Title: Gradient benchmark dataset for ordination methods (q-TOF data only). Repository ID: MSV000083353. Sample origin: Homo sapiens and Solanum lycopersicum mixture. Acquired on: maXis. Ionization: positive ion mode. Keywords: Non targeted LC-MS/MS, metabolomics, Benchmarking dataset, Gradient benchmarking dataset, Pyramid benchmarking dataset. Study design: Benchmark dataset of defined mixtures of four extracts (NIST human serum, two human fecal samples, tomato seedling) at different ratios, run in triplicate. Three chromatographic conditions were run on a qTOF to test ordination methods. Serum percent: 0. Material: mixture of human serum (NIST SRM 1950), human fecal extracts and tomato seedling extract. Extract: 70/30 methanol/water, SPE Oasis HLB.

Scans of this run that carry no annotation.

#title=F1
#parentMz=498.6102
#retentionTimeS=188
89.0614   21
124.0824   9
133.0862   100
144.0787   11
146.0933   10
177.1130   67
207.0549   8
221.1395   16
233.0680   10
251.0821   13
277.0968   14
349.1872   12
393.2109   20
437.2345   22
481.2653   22
496.6015   18
496.9434   14
498.6088   21

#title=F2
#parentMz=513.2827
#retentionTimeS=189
89.0597   4
133.0852   21
144.0776   10
160.0461   4
166.0908   8
177.1114   19
188.1037   6
207.0567   6
210.1169   4
218.1010   4
221.1382   8
233.0707   7
251.0801   5
277.0952   8
511.2773   35
511.6114   35
513.2809   100

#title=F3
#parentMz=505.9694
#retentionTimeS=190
89.0598   28
102.0693   11
124.0818   8
131.0673   6
133.0857   100
134.0889   6
144.0790   7
177.1120   39
178.1137   5
207.0528   6
221.1380   15
267.0995   6
277.0970   7
287.1494   8
331.1759   6
435.2232   5
437.2313   6
481.2669   6

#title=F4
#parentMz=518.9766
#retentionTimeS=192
89.0603   31
133.0856   100
144.0773   19
152.0600   10
166.0899   12
174.0712   11
177.1130   72
178.1160   8
188.1041   11
196.0861   15
199.0925   9
221.1392   28
251.0799   9
287.1462   9
391.1933   8
393.2095   8
435.2191   9
437.2345   8

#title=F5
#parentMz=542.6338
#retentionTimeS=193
89.0603   3
133.0858   9
144.0773   7
166.0897   5
177.1127   8
188.1033   4
210.1155   2
221.1393   3
232.1284   2
233.0684   2
251.0820   2
277.0971   2
540.6281   24
540.9625   27
542.6326   100

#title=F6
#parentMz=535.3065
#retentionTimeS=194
89.0608   25
133.0859   100
144.0773   42
152.0602   12
166.0902   26
174.0725   15
177.1123   81
188.1038   22
196.0875   14
199.0944   9
221.1385   27
283.1736   11
349.1841   9
393.2075   10
435.2209   10
437.2343   9
481.2611   9
525.2874   13

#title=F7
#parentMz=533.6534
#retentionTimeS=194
89.0597   36
124.0813   8
133.0858   100
144.0778   23
152.0581   9
166.0905   13
174.0743   14
177.1126   83
188.1051   13
196.0876   11
199.0959   11
221.1394   26
277.0981   8
283.1764   9
375.1988   9
393.2149   8
481.2638   12
525.2915   13

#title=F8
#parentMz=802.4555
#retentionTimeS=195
89.0586   1
124.0805   1
133.0861   12
144.0781   5
166.0905   6
177.1111   8
188.1040   4
210.1151   1
221.1399   4
232.1276   1
283.1731   2
309.1859   2
613.3540   1
799.4432   5
799.9446   2
800.4496   2
800.9552   2
802.4529   100

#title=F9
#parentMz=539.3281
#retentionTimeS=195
89.0597   26
102.0681   17
124.0810   10
133.0857   100
134.0885   6
144.0784   14
166.0923   8
168.1098   6
177.1128   71
188.1032   9
221.1391   19
251.0828   7
277.0924   10
305.1589   6
393.2135   12
437.2379   9
481.2621   12
525.2897   11

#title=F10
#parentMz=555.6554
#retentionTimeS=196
89.0606   34
133.0866   100
144.0777   79
147.0390   15
166.0909   52
177.1124   95
188.1034   40
196.0863   16
210.1177   21
221.1395   36
251.0815   16
277.0955   15

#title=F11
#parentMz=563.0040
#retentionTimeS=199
89.0607   34
102.0680   11
131.0699   10
133.0866   100
134.0893   8
144.0775   21
146.0945   8
166.0898   15
174.0725   7
177.1126   79
188.1042   17
210.1185   8
221.1409   25
283.1757   10
393.2106   8
437.2360   8
481.2633   7
525.2861   10

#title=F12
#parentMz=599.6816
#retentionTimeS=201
89.0615   26
133.0864   96
144.0776   68
166.0906   59
177.1122   100
188.1040   52
210.1172   34
221.1384   27
232.1296   18
254.1453   18
287.1488   12
569.3165   13

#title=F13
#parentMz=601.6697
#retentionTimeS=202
89.0611   2
133.0862   12
144.0774   8
166.0909   7
177.1122   8
188.1036   6
210.1173   3
221.1382   5
232.1301   2
599.3301   16
599.6640   18
599.9988   11
601.6693   100

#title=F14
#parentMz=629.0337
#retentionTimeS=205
89.0598   31
133.0856   100
144.0776   71
166.0908   54
177.1126   93
188.1034   55
210.1167   37
221.1401   36
232.1302   21
254.1427   13
283.1756   16
375.1977   14
507.2776   12
613.3436   12

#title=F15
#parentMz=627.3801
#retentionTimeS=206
89.0605   20
133.0870   100
144.0781   62
166.0912   48
177.1122   83
188.1029   54
210.1173   17
221.1384   27
232.1311   16
254.1427   10
283.1750   14
287.1489   10
375.1984   11
613.3431   13
624.0323   55

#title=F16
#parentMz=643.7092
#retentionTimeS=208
89.0604   39
133.0857   100
134.0923   10
144.0784   57
160.0457   13
166.0903   50
177.1127   80
188.1033   38
199.0950   10
204.0715   14
210.1169   18
221.1399   27
232.1305   13
283.1744   12
375.2012   16
463.2544   10
602.0182   13

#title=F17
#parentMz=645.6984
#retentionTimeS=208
89.0608   12
133.0860   61
144.0783   25
166.0901   22
177.1124   43
188.1032   17
210.1192   12
221.1373   16
254.1444   10
283.1767   14
287.1482   6
525.2869   7
569.3138   7
613.3348   7
643.3580   13
643.6895   15
644.0201   17
645.6937   100

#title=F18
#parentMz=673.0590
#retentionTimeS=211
133.0864   83
144.0772   42
166.0925   63
177.1122   100
188.1053   36
210.1158   31
221.1388   45
227.1032   12
232.1304   20
265.1678   16
283.1763   31
309.1913   21
331.1685   16
373.0941   13
375.1962   22
437.2378   15
481.2587   13
657.3741   18

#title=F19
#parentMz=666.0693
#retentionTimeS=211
89.0613   31
117.0905   10
133.0860   100
144.0801   14
175.0935   12
177.1107   78
188.1031   14
210.1096   10
221.1412   27
239.1515   13
243.1187   14
262.1269   10
283.1772   20
331.1684   12
365.1347   17
375.2063   12
393.2168   12
622.0257   21

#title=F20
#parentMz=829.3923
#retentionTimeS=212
120.0815   3
146.0609   5
250.1560   100
251.1573   11
252.1652   3
282.1088   3
293.1279   4
310.1929   8
311.1933   3
312.2031   3
338.1848   9
339.1891   5
355.1303   2
356.2004   11
357.2008   2
474.2027   3
723.3491   5
829.3937   16

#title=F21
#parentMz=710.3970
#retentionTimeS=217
89.0589   9
133.0841   7
177.1154   10
180.0981   7
221.1348   7
283.1715   7
293.1293   21
386.1877   10
398.1714   7
434.1613   7
459.2184   25
460.2267   11
584.3047   14
585.3053   60
586.3140   22
587.3072   6
708.3786   28
710.3929   100

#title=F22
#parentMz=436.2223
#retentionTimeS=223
108.0758   4
123.0452   4
130.0654   16
144.0441   100
145.0496   7
150.0918   5
168.1002   5
186.1324   4
196.0980   4
251.1173   4
267.0618   4
275.1789   4
276.1879   4
309.0801   4
313.0909   5
338.2318   5
416.3485   5
433.3471   14

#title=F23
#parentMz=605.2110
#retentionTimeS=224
142.9384   6
166.0858   26
233.0653   6
253.0692   7
285.0829   6
291.1756   6
299.1430   9
315.0468   37
315.0947   9
341.1529   6
361.9538   6
364.0728   6
376.1069   7
433.2596   7
480.1284   100
481.1310   29
482.1517   6
571.3331   9

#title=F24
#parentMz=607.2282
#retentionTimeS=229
166.0872   3
168.1015   15
180.1020   4
273.2216   2
293.1910   7
301.1507   6
315.0496   100
316.0557   12
464.2244   2
480.1375   4
503.2574   2

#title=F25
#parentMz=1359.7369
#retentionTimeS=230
187.1492   20
201.1644   25
203.1796   25
235.1336   32
391.2999   29
409.3104   19
419.2957   20
435.2914   21
437.3053   100
438.3090   30
453.3016   30
455.3162   61
456.3211   17
465.3006   16
471.3107   13
481.2939   30
483.3122   17
499.3062   20

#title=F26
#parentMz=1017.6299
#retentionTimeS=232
187.1491   45
201.1649   51
235.1345   24
247.1694   23
391.3004   59
409.3115   44
419.2946   33
435.2863   34
437.3058   100
438.3099   31
451.2845   22
453.3018   30
454.3023   22
455.3171   92
456.3216   22
471.3067   26
481.2987   54
499.3012   20

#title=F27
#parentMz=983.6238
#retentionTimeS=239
173.1316   21
175.1471   19
187.1476   46
189.1658   22
191.1426   23
191.1806   30
201.1629   40
203.1784   37
247.1686   21
391.3009   43
409.3117   27
419.2965   42
420.2961   22
437.3051   100
438.3072   35
439.3219   22
455.3165   52
465.3049   19

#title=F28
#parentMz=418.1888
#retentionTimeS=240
130.0664   23
131.0700   4
243.0823   3
244.0962   100
245.0988   14
274.1062   3
289.1306   61
290.1309   11
294.1397   2
295.1412   4

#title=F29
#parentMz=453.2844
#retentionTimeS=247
93.0709   2
144.0933   3
145.0984   4
146.0570   3
161.1353   3
168.1018   3
180.1057   7
187.1481   3
241.1960   2
295.1440   3
351.2513   25
352.2493   4
375.2410   7
376.2498   2
393.2625   11
434.1633   4
451.2498   3
453.2827   100

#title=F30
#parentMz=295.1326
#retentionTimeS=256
77.0373   5
103.0553   17
107.0501   64
108.0540   13
121.0652   100
122.0680   9
133.0615   7
145.0677   12
147.0820   15
149.0648   6
151.1117   4
155.0671   5
159.0738   5
173.0594   26
174.9011   5
187.0759   6
188.0809   7
248.1245   4

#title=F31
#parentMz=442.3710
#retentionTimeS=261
107.0804   6
133.0644   7
137.0605   9
145.0971   6
147.0421   7
149.0953   7
151.0746   6
161.1320   8
189.1210   9
189.1675   8
195.1022   6
197.0632   7
223.1454   6
267.1780   6
302.1454   7
315.2267   7
409.2732   12
442.3688   100

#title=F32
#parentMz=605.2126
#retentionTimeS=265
201.0630   3
255.1288   3
311.0907   3
312.0904   3
315.0500   17
329.0564   3
406.0958   8
455.1862   3
462.1309   4
478.1232   3
479.1252   4
480.1293   100
481.1329   33
482.1330   9
603.2053   3
603.3300   3
603.4352   5
605.2083   9

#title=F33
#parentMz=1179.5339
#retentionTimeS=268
115.0359   5
145.0492   6
155.0691   10
163.0592   12
229.0672   5
295.1059   27
297.2227   6
315.2309   23
325.1154   14
411.2958   15
412.2911   5
429.2986   100
430.3069   21
457.1632   7
477.2902   9
573.3573   7
591.3513   66
592.3587   20

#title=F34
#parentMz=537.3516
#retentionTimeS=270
110.0718   31
123.0828   3
156.0768   100
157.0784   9
229.1603   4
295.2010   4
319.2528   3
337.2537   12
338.2567   3
446.3160   5
492.3242   35
493.3247   11
510.2889   4
510.3314   14
511.3347   6
528.3470   11
529.3417   7
537.3472   5

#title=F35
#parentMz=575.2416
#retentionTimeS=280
147.0441   3
166.0854   4
168.0989   3
195.1439   3
238.1037   3
253.1895   3
270.0835   6
312.0903   9
330.0978   65
331.1019   13
363.1506   3
450.0697   5
450.1562   100
451.1603   24
452.1587   6
558.0222   3
572.0469   7
575.2461   8

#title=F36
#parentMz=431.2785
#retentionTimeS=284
109.1032   12
131.0841   15
135.1181   9
157.1038   11
159.1164   8
165.0909   45
166.0957   10
177.1312   8
179.1129   9
183.1217   8
187.1522   8
231.1728   8
255.2042   10
283.1649   10
289.2140   13
415.3101   8
429.3019   26
431.2755   100

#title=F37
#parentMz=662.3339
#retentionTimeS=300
121.0657   52
122.0705   6
162.0925   4
176.1063   5
191.1156   3
202.1113   5
203.1173   24
204.1221   6
220.1210   10
312.1635   4
323.1804   6
324.1831   9
339.2077   7
341.1234   3
341.1873   100
342.1887   28
343.1860   5
602.0125   4

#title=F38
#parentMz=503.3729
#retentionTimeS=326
107.0832   7
135.1205   5
143.0600   4
177.0584   5
180.0655   10
188.1526   4
219.9627   5
244.0966   4
341.2821   4
427.1797   5
429.2501   6
447.2548   16
465.2549   16
466.2522   4
486.1898   5
487.2096   6
501.3193   9
503.3711   100

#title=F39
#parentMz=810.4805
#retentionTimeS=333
135.1140   5
178.0859   18
191.1761   8
196.0961   44
197.0983   6
203.1801   8
205.1945   15
261.1834   10
289.2210   6
343.1219   6
354.1198   100
355.1268   22
356.1234   5
372.1287   40
373.1423   6
377.2659   6
439.3651   7
810.4852   48

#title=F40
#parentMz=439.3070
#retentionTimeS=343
95.0880   3
109.1015   4
203.1803   3
213.1675   2
280.2640   100
281.2663   15
282.2692   2
297.1701   2
377.2663   2
379.2811   13
380.2959   2
437.2069   4
437.2866   17
439.3031   15

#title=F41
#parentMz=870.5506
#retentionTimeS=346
191.1384   4
216.0600   6
254.2511   6
285.2417   100
286.2528   12
332.2320   4
365.2064   5
408.2497   14
409.2648   7
426.2603   39
427.2288   4
427.2701   10
433.2497   3
445.2933   16
446.3130   5
457.2917   4
467.2882   4
511.3061   5

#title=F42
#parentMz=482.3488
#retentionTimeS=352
95.0831   3
98.0568   5
102.0552   3
109.1027   5
121.1032   4
149.0945   13
157.1007   3
165.0912   9
185.1369   3
187.1091   3
189.1300   5
199.1467   3
236.2422   3
299.2519   4
322.2743   100
323.2780   23
324.2826   3
482.3513   4

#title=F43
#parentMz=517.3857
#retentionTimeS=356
139.0421   2
141.0576   2
184.0744   3
202.0237   3
252.2720   4
264.2698   15
265.2722   2
349.1810   2
431.2485   4
449.2671   5
467.2733   2
487.3764   23
488.3828   7
499.3414   4
514.3666   2
515.2858   2
515.3717   18
517.3859   100

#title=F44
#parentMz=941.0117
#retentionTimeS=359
129.0990   10
155.0677   4
171.1137   3
181.0999   4
187.1073   100
188.1116   4
209.0942   10
210.0963   4
298.1415   6
300.1541   3
316.1512   9
428.2512   8
435.2682   4
499.2816   6
646.3589   5
675.3225   3
720.3502   5
849.3905   4

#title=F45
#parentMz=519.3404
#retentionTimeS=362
104.1070   6
141.0665   100
142.0715   4
174.0280   5
184.0107   7
184.0719   24
202.0215   13
252.2695   30
253.2735   4
264.2678   64
265.2753   9
282.2783   12
417.3090   17
431.2502   8
449.2544   12
471.2921   5
517.3546   22
519.3437   50

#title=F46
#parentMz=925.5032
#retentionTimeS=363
187.1059   100
188.1102   24
203.1352   13
343.1451   15
371.1368   44
372.1427   19
435.2701   25
448.2527   13
484.2290   43
485.2097   15
513.3247   23
515.2654   13
515.3428   20
533.2523   15
583.2949   43
723.3403   15
922.0186   23
923.0292   17

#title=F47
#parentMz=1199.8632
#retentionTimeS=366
413.2668   12
414.2689   4
415.2821   100
416.2870   22
417.2900   3
433.2956   9
807.5770   7
808.5801   4

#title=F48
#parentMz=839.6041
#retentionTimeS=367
297.2198   4
315.2312   14
316.2346   3
333.2433   8
357.2788   2
411.2878   7
429.2976   13
430.3031   5
447.3101   100
448.3145   29
449.3194   4

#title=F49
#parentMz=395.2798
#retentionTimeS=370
86.0325   6
91.0528   6
95.0756   5
105.0727   7
109.0990   13
131.0868   8
135.1176   5
143.0730   6
145.1014   7
147.1189   6
156.0852   5
157.0485   9
197.0800   6
302.2491   5
325.2110   5
355.2099   5
373.2230   11
395.2758   100

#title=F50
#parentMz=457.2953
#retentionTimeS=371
93.0651   7
100.1109   6
149.0912   11
162.0563   7
165.0922   17
171.1199   6
175.1479   8
201.1680   7
203.1844   9
216.1286   9
216.1856   6
249.1012   6
253.1555   6
276.1212   6
323.2750   7
348.3095   6
455.3099   16
457.2949   100

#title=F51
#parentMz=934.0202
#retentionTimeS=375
129.1039   18
143.1179   13
171.1111   13
187.1072   100
209.0918   18
290.0834   42
359.1408   13
387.1371   41
412.2645   11
472.2230   35
473.3213   15
500.2181   61
501.2243   16
613.3027   37
614.2991   23
684.3449   12
685.3480   12
755.3806   14

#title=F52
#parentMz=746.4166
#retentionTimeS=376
133.0984   4
187.1084   8
242.1752   4
295.1510   4
331.1936   4
333.2377   3
357.2442   4
375.2520   4
395.2919   4
413.2680   14
414.2689   5
415.1852   3
415.2762   5
433.2615   7
435.2723   100
436.2728   22
437.2764   4
489.2848   4

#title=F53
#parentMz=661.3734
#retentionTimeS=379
191.1060   5
205.1226   4
215.1072   12
225.1281   4
243.1401   10
244.1375   3
257.1897   4
267.1730   25
285.1851   100
286.1883   23
289.1453   9
303.1978   16
313.1833   4
329.2043   3
331.1913   63
332.1930   15
333.2027   8
622.0312   3

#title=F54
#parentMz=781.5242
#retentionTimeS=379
191.1051   4
225.1271   5
229.1228   4
243.1404   7
267.1764   8
268.1799   5
285.1862   100
286.1892   21
289.1468   6
303.1940   13
313.1759   4
331.1904   92
332.1930   20
393.2643   7
449.2950   5
451.2801   6
452.2845   4
455.3129   4

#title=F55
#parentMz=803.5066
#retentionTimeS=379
263.2356   5
285.1830   24
286.1888   8
299.2591   11
303.1948   7
331.1913   23
332.1987   8
393.2664   6
397.3092   17
431.2269   7
433.2509   6
471.2408   5
471.3074   19
472.3051   18
473.3229   100
474.3238   29
475.2587   5
475.3405   6

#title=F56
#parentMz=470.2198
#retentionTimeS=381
161.0588   13
163.0400   28
175.0750   24
178.0508   14
189.0896   13
196.0633   21
201.0907   19
203.0719   10
205.0485   14
229.0864   10
229.1249   11
229.1614   11
235.0945   12
239.1427   10
257.1542   100
258.1560   19
285.1450   11
299.2590   12

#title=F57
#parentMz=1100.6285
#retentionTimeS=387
155.0098   6
313.2737   97
314.2765   22
321.2559   4
339.2701   12
393.2410   5
492.3118   100
493.3151   38
494.3200   7
510.3188   24
511.3287   6
528.3327   11
537.2892   6
538.2825   4
555.2901   16
556.3022   4
572.2966   9
573.3043   5

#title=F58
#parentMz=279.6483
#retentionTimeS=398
104.1073   46
112.9918   18
124.9999   27
131.0021   19
136.9293   14
149.0118   8
154.9418   18
162.9476   22
163.0171   7
172.9533   21
180.9583   13
184.0733   100
185.0766   8
190.9635   39
198.9694   20
210.9671   8
216.9791   47
228.9768   15

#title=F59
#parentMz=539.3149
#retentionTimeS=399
86.0975   5
104.1076   49
146.9824   23
184.0750   16
216.9790   2
228.9809   3
240.1024   5
337.2050   9
337.2742   17
338.2807   3
439.2173   3
473.1939   10
474.1992   3
483.2476   100
484.2522   7
502.3299   10
503.3294   3
504.3320   2

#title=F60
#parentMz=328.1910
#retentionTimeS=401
93.0717   4
102.0934   4
103.0309   4
103.0536   29
104.0584   6
121.0625   5
124.0770   4
131.0488   100
132.0544   22
137.0566   4
152.1063   12
156.0879   4
161.0590   20
167.1292   5
197.0200   4
229.0739   4
301.1186   4

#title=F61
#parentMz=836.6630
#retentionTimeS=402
109.0664   5
236.9546   4
272.1487   4
304.2006   4
313.2717   4
371.1678   4
389.1919   6
393.2295   4
398.2930   3
437.2929   4
501.3380   4
523.2679   3
582.8542   11
628.1881   4
724.7448   6
807.5789   4
834.4774   5
836.6628   100

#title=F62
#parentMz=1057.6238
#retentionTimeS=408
119.0850   3
121.0979   2
135.1171   4
143.0707   3
155.0737   6
185.0860   3
203.1853   3
306.1698   2
339.2975   4
340.3034   3
455.3177   3
496.3571   2
541.3099   4
582.3053   2
623.1994   3
637.2715   3
1040.4675   2
1057.6178   100

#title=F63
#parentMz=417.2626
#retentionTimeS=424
107.0872   4
112.9933   6
113.0569   4
119.0851   7
131.0907   4
133.0689   3
160.1196   3
163.0156   3
165.0864   4
184.0717   8
191.1030   5
315.2292   8
317.2391   5
335.1884   4
339.2187   5
386.1976   3
401.2210   5
417.2600   100

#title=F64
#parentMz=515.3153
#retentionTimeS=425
86.0974   3
104.1065   39
137.0455   6
146.9818   18
184.0724   8
216.9803   3
240.1013   4
313.2738   32
314.2790   3
334.9641   2
419.2607   2
449.1970   4
459.2486   100
460.2566   4
478.2533   2
478.3280   11
479.3311   3
513.3547   3

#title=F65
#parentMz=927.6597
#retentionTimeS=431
317.1786   17
318.1788   2
335.1894   100
336.1934   16
337.1945   3
353.1998   80
354.2045   17
355.2002   2
371.2105   13
372.2136   4
595.4027   27
596.4069   12
597.4062   2
613.4109   15
614.4146   6
631.4223   9
632.4312   3

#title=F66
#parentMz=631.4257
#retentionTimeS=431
317.1806   18
318.1843   3
319.2262   3
333.2395   4
335.1889   100
336.1935   17
337.2382   3
353.2004   52
354.2055   10
358.2136   2
376.2144   2
595.4061   2

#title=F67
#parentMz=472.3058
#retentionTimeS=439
85.0308   3
132.0449   4
134.0600   7
147.1161   2
153.0443   3
160.0392   10
178.0490   60
179.0515   3
196.0611   100
197.0633   13
354.2446   2
372.2518   4
454.3018   5
472.3100   17

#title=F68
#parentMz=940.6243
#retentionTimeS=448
104.1073   26
184.0734   6
485.2636   58
486.2667   13
487.2697   2
522.3548   19
523.3599   5
544.3367   100
545.3405   30
546.3442   4

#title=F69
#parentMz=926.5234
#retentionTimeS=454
203.1389   18
211.1408   14
274.0851   27
343.1414   26
359.2295   13
371.1384   84
372.1419   15
456.2296   37
484.2205   100
485.2247   26
597.3046   45
598.3041   24
599.3044   15
668.3412   31
669.3470   20
712.4111   12
739.3840   13
810.4115   23

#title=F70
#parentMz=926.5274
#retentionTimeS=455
203.1397   14
260.1623   16
274.0871   21
313.1858   19
343.1444   20
359.2261   13
371.1380   93
372.1419   18
373.1407   12
456.2291   21
484.2208   100
485.2251   26
597.3024   54
598.3104   26
668.3390   31
669.3510   14
739.3807   23
810.4265   14

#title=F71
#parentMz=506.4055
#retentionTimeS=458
104.1068   77
105.1132   4
107.0828   2
132.1012   27
133.1039   4
184.0728   2
451.2083   2
503.3598   3
506.4045   100

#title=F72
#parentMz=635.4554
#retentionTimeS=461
225.0792   3
243.0891   7
261.1003   12
319.1953   5
337.1020   3
337.1272   2
337.2054   70
338.2110   9
339.1508   2
339.1971   5
340.1863   2
355.2152   100
356.2173   21
357.2202   4
369.1880   2
373.2132   3
442.2324   3
635.4467   6

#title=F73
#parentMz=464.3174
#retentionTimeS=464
95.0839   8
98.9842   7
123.0457   6
136.0786   7
149.0258   8
149.0950   8
155.0082   9
165.0546   8
189.0903   7
205.1163   9
246.1267   6
292.2983   100
293.3037   33
310.3115   52
311.3152   15
390.2703   7
446.3030   9
461.2927   6

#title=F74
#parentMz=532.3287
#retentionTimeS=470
128.1066   2
136.0373   3
166.0511   8
174.0559   4
216.1415   3
219.2099   2
228.1003   2
230.1175   2
242.1181   18
258.1494   2
260.1298   7
264.0852   3
326.2477   4
354.2423   37
355.2435   6
372.2539   100
373.2555   23
374.2603   3
